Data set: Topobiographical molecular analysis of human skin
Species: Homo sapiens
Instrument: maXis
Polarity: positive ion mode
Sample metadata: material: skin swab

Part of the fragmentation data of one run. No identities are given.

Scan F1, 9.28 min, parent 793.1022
115.1095,32
117.0907,35
173.1522,100
175.1327,22
231.1959,73
232.1942,20
262.1997,12
281.2468,19
283.2516,10
289.2360,29
291.2174,24
347.2780,29
348.2762,11
349.2565,15
405.3216,11
407.2981,13
445.8242,11
463.3693,10
465.3737,12
523.3862,13
552.4059,13
669.4636,30
669.9690,21
677.9991,14
711.9459,12
773.5696,11
789.6041,11
790.8969,12

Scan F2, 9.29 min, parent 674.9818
115.1115,8
117.0895,8
173.1521,11
174.1557,2
231.1934,4
233.1748,4
255.2297,2
289.2363,2
309.2035,3
309.7068,2
337.1070,2
370.7917,2
521.3978,2
655.9992,2
656.4968,2
666.4644,6
666.9658,3
667.4591,2
670.0106,7
670.4700,2
670.5151,4
670.9685,20
671.4703,18
671.9745,10
672.4775,4
673.0300,2
674.9746,100

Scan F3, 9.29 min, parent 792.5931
99.0815,13
115.1110,32
117.0901,67
173.1530,100
174.1567,29
175.1306,31
231.1940,74
232.1981,20
233.1760,21
261.2069,13
289.2328,44
290.2347,13
291.2176,20
309.2262,14
347.2823,21
405.3201,15
465.3465,20
523.3893,28
597.4608,14
669.4680,50
669.9684,35
670.4600,23
670.9614,13
711.9511,31
712.4515,18
712.9429,19
789.0976,16
792.5834,29

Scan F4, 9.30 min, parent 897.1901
115.0740,10
115.1112,14
117.0905,25
135.1153,13
173.1525,39
174.1562,11
175.1344,11
231.1951,20
233.1735,15
356.7736,9
536.4803,10
669.4554,25
669.9718,16
670.4655,16
796.5486,11
806.8276,9
812.0886,28
812.5928,44
813.0903,29
813.5844,17
814.1016,10
814.5680,100
815.0730,89
815.5731,67
816.0768,32
816.5753,21
894.5003,11
895.5812,14

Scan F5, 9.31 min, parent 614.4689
117.0912,26
168.9175,8
173.1523,23
175.1297,11
203.1604,8
231.1274,7
231.1939,11
232.2229,7
233.1736,17
234.1823,13
269.7195,20
270.2178,12
272.1913,7
281.2507,9
298.7393,20
299.7399,7
347.2758,12
349.2511,9
379.2975,13
385.8081,11
405.3198,9
414.8203,11
415.3310,8
501.3897,7
542.1779,7
611.4126,14
612.4792,11
614.4639,100

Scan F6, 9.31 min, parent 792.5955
115.1110,27
116.1153,11
117.0910,36
159.1361,11
173.1523,70
174.1569,23
175.1305,27
231.1944,100
233.1728,37
289.2355,28
290.2438,36
347.2759,11
348.2779,9
350.2681,9
405.3201,12
407.3038,20
465.3407,17
523.3851,9
524.3920,10
581.4210,14
669.4623,38
669.9634,15
670.4627,18
711.9537,15
789.9355,12
790.5905,12
790.8928,11
792.5897,40

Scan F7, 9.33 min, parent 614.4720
102.0581,8
115.1096,13
117.0911,11
173.1534,27
231.1933,17
233.1726,18
241.1941,8
243.1691,9
269.7220,13
270.2216,8
289.2327,15
298.7357,21
299.2324,9
301.8951,8
321.2612,8
349.2583,9
359.2536,8
385.8090,12
386.3043,8
405.3249,13
406.3387,8
447.8749,9
452.8452,12
568.9459,13
599.9370,8
611.4340,11
612.4863,9
614.4654,100

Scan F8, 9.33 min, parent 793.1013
115.0762,15
115.1096,25
117.0897,61
173.1529,100
174.1534,14
175.1334,24
191.1633,13
231.1950,76
232.1834,18
233.1737,43
275.2173,15
283.2618,14
289.2343,37
290.2363,20
347.2790,36
405.3254,13
406.3241,13
407.2972,13
523.3798,15
540.4109,13
669.4619,40
669.9684,27
670.4623,12
711.9551,25
712.4727,16
755.5507,14
789.6198,16
791.5682,15

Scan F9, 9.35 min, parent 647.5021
115.1107,19
117.0898,19
173.1153,6
173.1533,100
174.1557,15
175.1306,18
203.1647,8
227.1929,5
231.1951,36
232.1978,9
233.1738,27
243.1742,7
255.2279,6
289.2349,12
290.2343,5
291.2173,29
292.2108,7
309.2320,8
347.2762,8
349.2576,19
407.3009,6
465.3392,11
581.4200,5
639.4653,6
644.1379,9
644.4890,6
644.8372,7
645.1512,5

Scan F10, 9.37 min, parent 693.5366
99.0794,3
115.1114,9
117.0911,5
121.0662,3
159.1358,4
173.1511,6
174.1580,4
177.1629,4
232.1947,4
233.1741,6
255.2363,4
280.2550,4
281.2472,3
283.2635,6
473.1124,3
522.4587,5
530.8309,4
656.4746,4
679.4435,4
684.2509,4
685.0207,6
685.5161,6
686.4630,4
689.1691,4
690.6039,4
691.5212,5
691.9828,5
693.5306,100

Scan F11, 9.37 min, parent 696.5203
115.1103,13
117.0898,6
134.0842,4
173.1510,12
231.1972,6
255.1505,6
269.7182,6
298.7393,5
299.2391,7
301.2079,4
327.7542,5
357.2678,4
369.2594,4
385.9572,5
387.2847,4
485.3535,4
532.4070,4
655.9971,5
669.4542,5
669.9816,7
685.0161,11
685.5219,11
688.0087,6
693.5287,100
694.0309,94
694.4318,5
694.5338,60
696.5114,69

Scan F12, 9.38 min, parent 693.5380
101.0949,2
115.1117,8
117.0906,6
173.1520,11
174.1564,2
175.1326,3
185.1338,2
231.1919,3
233.1734,5
269.7151,2
311.2195,2
328.2798,2
349.2524,2
356.7818,3
485.3452,2
685.0165,7
685.5194,8
686.0227,5
687.9858,4
690.4815,2
691.0206,3
691.1955,2
691.5287,4
691.8542,4
692.0148,3
693.5314,100

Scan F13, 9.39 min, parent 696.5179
115.1122,5
117.0901,6
173.1524,16
174.1544,3
175.1333,3
231.1955,4
233.1754,2
255.1577,3
269.7181,4
289.2319,3
330.2423,3
427.3080,2
601.4276,2
656.4928,3
677.6618,2
685.0155,5
685.5157,3
686.0187,2
687.4830,3
693.4568,3
693.5298,85
694.0332,100
694.1574,3
694.5324,47
696.5095,50

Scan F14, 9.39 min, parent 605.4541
115.1100,19
117.0913,10
173.1508,14
175.1330,18
214.1584,9
233.1745,10
255.2282,9
302.2404,8
327.7634,15
429.2847,9
447.2942,10
453.3357,9
589.9904,12
598.1281,19
598.4481,12
599.4434,12
599.7725,28
600.1045,39
600.4413,18
600.7732,19
600.9402,12
601.1222,10
603.4428,11
603.8007,24
605.4464,100

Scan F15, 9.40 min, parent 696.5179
115.1116,10
117.0907,8
173.1522,11
174.1540,3
175.1316,3
231.1948,5
233.1745,3
298.7412,2
405.3202,2
685.0194,7
685.5166,8
686.0143,3
687.4921,2
693.5309,100
694.0320,81
694.5331,48
696.5097,50

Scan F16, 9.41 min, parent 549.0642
115.1110,45
117.0885,23
173.1511,37
185.1350,25
214.1545,21
231.1956,47
233.1756,24
243.1727,46
269.7206,45
270.2180,18
272.1933,25
272.7028,19
289.2355,22
298.7349,21
313.1991,20
330.2385,19
385.8026,21
540.4142,27
540.7433,34
541.7267,48
542.0647,40
542.4014,47
543.3847,43
543.7158,23
544.3875,18
547.4093,100
547.4927,19
549.0598,82

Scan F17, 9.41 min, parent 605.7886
115.1109,23
117.0896,26
173.1533,44
174.1554,16
203.1660,12
214.1500,17
225.1814,14
231.1891,13
233.1679,15
243.1770,20
250.2030,13
298.7423,15
361.9301,17
419.9852,14
463.3682,13
521.2172,16
563.3591,12
598.1166,30
598.4550,42
598.7904,18
599.7812,21
600.1041,48
600.4404,17
601.4324,14
602.4363,22
603.7948,36
604.1370,37
605.7823,100

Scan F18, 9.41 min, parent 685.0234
115.1089,39
117.0904,29
173.1523,62
174.1575,13
175.1317,16
231.1943,32
233.1768,26
269.7164,36
270.2231,17
272.1972,18
299.2404,24
301.7119,17
336.7642,17
347.2791,21
349.2549,13
368.2717,15
369.2529,15
371.2410,14
505.3376,13
563.3745,13
656.9917,22
677.5079,13
681.4993,19
681.9977,28
682.1778,23
683.0080,13
683.5015,25
685.0174,100

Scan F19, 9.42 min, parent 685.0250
115.1108,18
117.0901,20
173.1519,32
174.1535,10
175.1319,8
231.1952,25
232.2003,10
233.1720,21
269.7208,14
270.2170,9
272.1968,15
289.2367,15
298.7412,20
309.2253,11
327.7595,24
328.2604,10
356.7770,20
357.2739,8
386.3024,12
414.8237,9
676.5062,11
677.8247,11
681.5208,11
681.8440,8
682.1880,13
683.1742,10
683.5017,20
685.0172,100

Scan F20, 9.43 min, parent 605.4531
115.1125,16
117.0899,22
173.1510,19
185.1329,15
231.1960,16
243.1784,13
260.2393,11
269.7162,10
270.2245,10
289.2462,11
298.7430,14
327.7704,19
356.7841,14
388.2876,22
424.3234,10
597.9527,10
598.1202,27
598.4525,16
598.7825,32
599.1126,12
599.7690,40
600.1011,21
600.4341,27
600.7695,13
601.4255,15
602.0912,15
603.7907,26
605.4487,100

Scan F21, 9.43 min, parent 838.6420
115.1124,20
117.0887,8
173.1512,21
175.1310,6
231.1926,17
269.7247,5
273.1970,5
284.2058,6
285.1921,5
311.2168,5
331.2114,5
348.2834,6
351.2618,6
366.1382,6
429.2810,6
563.3751,7
669.4681,8
796.7391,6
830.1245,6
835.0961,7
835.5569,10
835.6270,7
836.1160,10
836.5538,16
836.6271,11
836.9584,13
837.0702,6
838.6326,100

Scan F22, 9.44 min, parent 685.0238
115.1107,24
117.0897,14
157.1200,7
173.1530,49
231.1936,24
232.1944,7
233.1726,12
241.2002,12
243.1767,7
251.1841,7
269.7184,23
270.2204,9
272.1966,7
289.2345,7
291.2126,7
298.7388,27
301.2157,9
327.7595,13
328.2589,10
356.7839,9
357.2815,6
386.3076,7
405.3177,9
414.8294,6
682.1701,8
682.5176,7
683.4979,13
685.0176,100

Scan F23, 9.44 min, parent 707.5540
115.1102,3
116.1149,2
117.0888,4
173.1523,7
227.2003,2
231.1972,3
233.1727,3
255.2294,2
269.2458,2
281.2465,3
283.2648,4
365.1328,13
366.1372,3
624.5419,2
664.4565,2
669.9547,2
686.0199,3
699.0297,3
700.0327,5
703.9922,14
704.4993,20
704.9973,15
705.4982,8
705.9888,3
707.5454,100

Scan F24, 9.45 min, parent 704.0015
115.1118,8
117.0896,5
173.1525,14
185.1310,4
203.1744,4
233.1766,4
281.2466,7
283.2611,5
365.1352,20
366.1366,5
598.3305,4
695.4851,8
699.0311,11
699.5198,5
699.9851,19
700.4899,18
700.9916,9
701.0493,5
701.5284,5
702.1859,6
703.9993,100

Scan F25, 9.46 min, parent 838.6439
99.0790,4
115.1117,19
117.0887,7
145.1249,4
173.1529,24
174.1572,6
177.0568,3
177.1230,4
227.2024,5
231.1939,12
232.1992,7
233.1735,11
289.2369,4
427.2479,3
669.4673,6
691.9686,4
698.4788,9
775.2125,4
778.1047,4
830.1005,3
830.2208,3
835.1175,3
835.6170,4
836.0596,3
836.5908,6
836.6218,3
836.9505,5
838.6346,100

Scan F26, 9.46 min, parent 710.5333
115.1100,9
117.0902,4
173.1522,9
175.1310,4
227.1965,3
233.1761,2
365.1327,6
608.3950,2
685.0180,2
685.5118,3
699.0280,4
699.5343,4
706.4755,3
706.8497,2
706.9700,9
707.0374,3
707.4733,9
707.5457,100
707.9794,7
708.0477,90
708.4740,3
708.5499,66
710.5233,37

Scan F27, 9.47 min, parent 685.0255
115.1108,19
117.0904,8
173.1527,52
174.1573,5
175.1319,6
214.1542,4
231.1949,26
232.1964,5
233.1730,12
241.1975,6
243.1765,6
269.7170,19
270.2203,5
272.1959,6
289.2357,12
291.2133,6
298.7389,15
299.2414,5
301.2174,5
327.7598,17
328.2612,6
347.2771,6
356.7809,12
357.2840,5
359.2589,5
385.8018,8
405.3202,4
685.0155,100

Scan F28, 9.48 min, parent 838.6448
115.0696,3
115.1114,4
117.0904,11
173.1512,13
175.1344,6
231.1961,5
233.1722,4
234.1802,3
235.1616,2
298.7457,4
349.2783,3
369.2565,3
406.3102,2
679.4669,2
698.4818,5
698.9865,3
699.4912,3
830.1340,3
830.6251,2
831.1324,2
836.1345,4
836.5747,2
836.6237,3
836.9681,3
837.1228,3
838.6349,100

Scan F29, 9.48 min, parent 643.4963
115.1107,16
117.0912,17
173.1527,44
175.1348,13
233.1727,30
269.7118,11
270.2177,11
298.7437,13
299.2360,14
301.2149,13
313.1979,9
327.7644,12
330.2310,11
340.9314,9
439.3280,8
636.8162,24
637.1431,30
637.4785,17
638.4620,28
638.8044,30
639.1340,23
640.1099,8
640.4398,20
641.4844,17
643.4875,100

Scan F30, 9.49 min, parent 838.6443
115.1107,6
117.0899,7
157.1182,3
173.1533,17
175.1309,5
203.1633,2
231.1936,7
233.1715,3
247.1932,2
289.2387,2
290.2338,3
307.2488,3
347.2842,2
348.2836,2
349.2574,2
429.2757,2
654.8063,2
698.4875,2
698.9869,4
699.4981,3
792.5305,2
830.1216,2
830.6284,2
835.5621,2
836.6010,5
836.9947,4
837.1093,4
838.6364,100

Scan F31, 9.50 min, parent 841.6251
115.0734,3
115.1105,7
117.0907,13
173.1528,14
174.1553,3
175.1328,7
231.1931,9
233.1751,6
255.1536,3
289.2380,3
291.2202,3
309.2350,3
371.2435,3
427.3058,3
429.2827,3
445.3029,3
698.4958,3
698.9883,4
815.0706,3
830.1224,4
837.2891,3
838.5487,3
838.6342,71
838.8842,4
838.9474,4
839.1367,100
839.6386,45
841.6151,53

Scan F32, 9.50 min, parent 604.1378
115.1102,42
117.0888,25
118.0922,15
173.1526,46
175.1276,29
231.1936,27
243.1742,25
250.2063,15
255.1570,17
289.2356,25
298.7385,21
301.2115,26
427.3005,17
484.3661,17
504.3501,15
592.3546,16
598.1204,40
598.4582,37
598.7859,52
599.1191,38
599.7733,34
600.1060,55
600.4448,21
600.7771,20
601.4342,23
601.4746,19
604.1297,100

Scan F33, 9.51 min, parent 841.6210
115.0755,3
115.1110,4
117.0894,5
118.0915,2
173.1525,18
174.1481,3
175.1310,3
231.1954,5
233.1724,2
234.1801,3
261.2056,2
289.2337,2
291.2141,2
298.7358,2
429.2835,2
487.3270,2
698.4841,4
698.9808,4
830.1240,3
830.6219,4
831.1136,4
833.6121,3
838.4080,2
838.6366,95
839.1376,100
839.6387,50
841.6171,71

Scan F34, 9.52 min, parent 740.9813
133.0823,10
149.1306,10
177.1152,9
187.0241,8
233.9134,9
255.2378,10
269.2417,14
357.2151,9
406.2985,9
415.8193,9
514.3152,9
549.0787,9
557.8767,8
628.4287,9
649.4649,9
687.4738,10
698.4839,100
698.7745,9
698.9888,78
699.4894,46
699.9766,9
706.9985,10
716.9759,9
733.5632,9
734.5597,9
734.8776,12
739.0508,14
740.9753,67

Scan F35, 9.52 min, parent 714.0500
115.1113,6
130.9806,4
173.1529,7
214.1529,4
231.1918,5
251.1726,3
330.7520,4
341.2731,3
380.3260,3
414.8347,4
415.3167,4
456.6776,4
557.1631,3
676.9427,3
685.0102,7
685.5117,10
687.4960,5
687.5468,3
688.5021,4
710.0231,34
710.5268,100
711.0245,90
711.5306,26
712.0349,8
712.5315,8
714.0440,9

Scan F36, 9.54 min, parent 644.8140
115.1094,22
117.0894,12
173.1537,31
175.1306,11
231.1950,10
233.1730,16
255.1561,12
272.1914,11
298.7387,11
330.2346,13
349.2562,8
356.7846,16
379.2992,10
394.8230,19
544.3903,10
606.9713,10
636.8076,25
637.1467,49
637.4865,18
638.4689,14
638.7992,10
639.1234,16
639.4642,11
641.4857,10
642.4890,71
642.8255,100
643.1634,49
644.8057,79

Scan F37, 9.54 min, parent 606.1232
115.1103,44
117.0893,38
173.1516,28
175.1338,26
214.1496,24
233.1768,33
269.7193,36
289.2387,31
298.7401,29
322.8966,21
361.9352,22
369.2553,29
399.9833,20
487.3164,27
513.3734,20
598.1194,35
598.4526,73
598.7858,22
599.7742,47
600.1040,94
601.1094,23
601.9739,18
603.4181,34
603.7930,99
604.1301,59
604.4736,35
606.1165,100

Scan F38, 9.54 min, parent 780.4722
115.1086,5
173.1485,7
277.9296,4
442.2710,3
696.0076,15
696.5048,12
697.0251,9
697.3877,3
697.4790,6
698.0188,3
698.4855,100
698.7702,5
698.9883,62
699.4895,28
699.5988,3
699.9880,17
700.4942,11
709.4587,3
709.9819,4
714.5025,3
733.4716,3
776.5559,4
777.0436,5
777.9296,6
778.0416,4
778.1021,4
778.4425,4
778.5756,3

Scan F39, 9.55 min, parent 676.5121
97.1026,7
115.1113,28
117.0914,19
159.1376,6
173.1530,100
174.1564,11
175.1306,25
204.1557,6
225.1876,6
231.1953,27
232.1980,6
233.1742,35
247.1871,6
283.2658,6
289.2365,7
290.2465,6
291.2150,17
292.2133,7
349.2553,10
365.1375,18
405.2816,6
405.3189,5
407.2966,14
465.3353,9
523.3774,9
581.4248,6
658.4713,6
676.5040,9

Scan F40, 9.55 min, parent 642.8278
115.1112,26
117.0902,26
173.1518,27
175.1338,13
214.1524,9
231.1961,8
233.1755,14
269.7187,12
289.2398,9
291.2163,10
298.7436,16
371.2416,9
389.2669,8
429.2896,9
445.3270,9
622.4132,10
636.8105,44
637.1493,30
637.4800,16
637.8231,22
638.1545,9
638.4626,42
638.8008,34
639.1329,18
640.1159,9
640.4471,10
642.8231,100

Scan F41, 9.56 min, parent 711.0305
115.1119,5
117.0907,6
173.1518,6
174.1533,2
175.1319,2
231.1965,2
233.1743,3
685.0192,2
685.5181,3
686.0240,2
699.5325,2
700.0320,3
706.9749,6
707.4803,8
707.5476,62
707.9749,10
708.0494,100
708.5516,57
709.0533,19
711.0269,22

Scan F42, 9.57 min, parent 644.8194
115.1116,26
117.0893,34
173.1537,28
175.1329,12
231.1933,18
233.1729,26
269.7159,13
270.7187,11
291.2158,11
298.7389,16
301.9064,12
322.9063,12
327.7625,26
356.7864,14
621.4297,11
636.8130,40
637.1522,67
637.4847,36
637.8222,11
638.4682,48
638.8032,27
639.1339,14
639.4747,12
642.4918,100
642.5662,11
642.8242,88
643.1586,69
644.8147,96

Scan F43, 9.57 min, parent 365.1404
107.9674,4
145.0223,4
184.8826,3
243.0984,3
276.8141,4
363.2404,3
365.1350,100

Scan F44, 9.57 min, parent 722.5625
115.0750,16
115.1114,27
116.1194,18
117.0915,36
173.1532,35
175.1331,17
231.1926,16
233.1693,40
283.2611,19
301.7089,13
429.0015,13
465.3460,14
632.4432,13
655.1988,17
711.9497,14
714.5367,28
714.8607,20
716.1798,18
716.8725,17
718.5198,26
719.5438,18
719.8777,50
720.2110,97
720.5519,100
720.8796,36

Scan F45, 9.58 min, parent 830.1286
108.0920,8
115.1103,33
117.0899,16
173.1518,32
174.1487,11
231.1967,27
234.1753,10
269.7235,8
270.2150,7
299.2459,8
327.7564,13
330.2393,12
359.7717,8
385.7942,10
405.3203,14
414.8173,11
443.8463,9
452.8480,9
453.3449,9
698.4821,9
698.9995,17
822.1141,10
826.5929,8
827.1014,16
827.5729,11
827.6849,9
828.1315,13
830.1226,100

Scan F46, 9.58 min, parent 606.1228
115.1112,62
117.0909,76
118.0923,22
173.1523,76
214.1534,36
231.1945,29
243.1737,36
269.7186,33
272.1986,33
322.9042,29
330.2388,29
357.7898,34
487.3362,23
563.3801,23
598.1176,76
598.4564,85
598.7925,44
599.7705,61
600.1038,63
600.4423,58
601.4351,27
601.7574,47
603.4042,32
603.7927,87
604.1312,100
604.4631,79

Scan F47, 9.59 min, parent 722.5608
115.1108,18
117.0908,24
173.1517,46
231.1955,20
251.1855,10
269.7209,11
289.2359,13
291.2181,9
298.7462,12
714.0385,11
714.2019,20
714.5404,22
714.8702,17
715.0269,9
716.1973,14
719.0201,10
719.1873,13
719.4803,10
719.6654,10
719.8818,76
720.2133,100
720.5477,91
720.8853,56
721.0115,9

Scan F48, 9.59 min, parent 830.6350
115.1101,15
117.0905,32
131.0740,7
157.1224,7
159.1331,8
173.1514,35
175.1338,9
231.1951,35
233.1726,13
269.7233,9
270.2229,7
283.2635,8
289.2312,15
291.2157,6
298.7371,10
327.7574,12
330.7378,9
356.7780,7
359.2561,9
405.3119,6
407.2918,6
414.8223,11
598.4576,8
698.4899,9
698.9785,7
826.5830,7
827.6142,7
830.6248,100

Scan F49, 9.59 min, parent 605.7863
117.0903,28
173.1516,24
175.1288,13
231.1956,14
233.1728,18
255.2333,12
256.2390,12
269.7153,21
272.1929,10
298.7393,24
327.7602,12
389.2472,11
597.9579,14
598.1205,26
598.4578,36
598.7914,23
599.1217,14
599.7727,23
600.1094,55
600.4448,24
600.7744,12
601.1005,11
601.4291,29
602.5633,10
603.7971,45
604.1287,59
605.7823,100

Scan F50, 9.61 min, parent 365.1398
129.9838,3
151.1160,3
179.0868,2
184.8933,2
243.0992,3
244.1009,3
261.1512,2
272.1270,3
363.2681,2
365.1345,100

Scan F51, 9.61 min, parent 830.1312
115.1113,21
117.0912,29
173.1525,39
175.1326,10
231.1926,16
232.1926,6
233.1720,19
269.7185,7
289.2342,6
298.7403,17
327.7578,11
347.2759,7
356.7823,9
357.2831,8
359.2575,7
365.2933,6
365.7827,6
386.3051,9
414.8287,7
426.2975,9
443.8401,9
482.3695,6
501.9001,5
510.8974,6
531.4106,6
822.6439,6
827.5781,7
830.1233,100
